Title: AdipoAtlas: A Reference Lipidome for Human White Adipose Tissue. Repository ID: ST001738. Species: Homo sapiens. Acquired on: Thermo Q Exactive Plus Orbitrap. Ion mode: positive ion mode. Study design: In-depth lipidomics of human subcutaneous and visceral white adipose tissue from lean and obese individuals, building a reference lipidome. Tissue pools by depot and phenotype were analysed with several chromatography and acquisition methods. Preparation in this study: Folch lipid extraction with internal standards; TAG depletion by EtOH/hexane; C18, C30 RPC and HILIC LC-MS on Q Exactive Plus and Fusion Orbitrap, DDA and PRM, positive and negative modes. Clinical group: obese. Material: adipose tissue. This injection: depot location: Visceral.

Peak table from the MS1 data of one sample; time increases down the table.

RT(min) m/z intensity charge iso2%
0.69 169.122 1.8e6 - -
0.69 906.831 1.8e6 - -
0.69 363.310 1.8e6 - -
0.69 287.237 1.7e6 - -
0.69 425.288 1.7e6 - -
0.69 289.237 1.5e6 - -
0.69 197.117 1.5e6 - -
0.69 259.144 1.4e6 - -
0.69 239.164 1.4e6 - -
0.69 385.292 1.3e6 - -
0.69 453.167 1.2e6 - -
0.69 197.154 1.2e6 - -
0.69 237.149 1.2e6 - -
0.69 295.227 1.2e6 - -
0.69 324.217 1.1e6 - -
0.69 230.175 1.1e6 - -
0.69 422.311 9.8e5 - -
0.69 310.311 2.3e6 - -
0.69 404.350 2.3e6 - -
0.69 243.149 2.1e6 - -
0.69 378.322 1.9e6 - -
0.69 305.269 1.9e6 - -
0.69 333.264 1.8e6 - -
0.69 153.091 1.6e6 - -
0.69 466.338 1.5e6 - -
0.69 360.238 1.4e6 - -
0.69 251.149 1.3e6 - -
0.69 206.078 1.3e6 - -
0.69 344.243 1.3e6 - -
0.69 490.216 1.3e6 - -
0.70 266.129 1.7e6 - -
0.70 261.243 1.6e6 - -
0.70 364.342 1.6e6 - -
0.70 399.272 1.5e6 - -
0.70 460.255 1.5e6 - -
0.70 369.250 1.5e6 - -
0.70 256.166 1.4e6 - -
0.70 289.110 1.2e6 - -
0.70 289.154 1.2e6 - -
0.70 210.058 1.1e6 - -
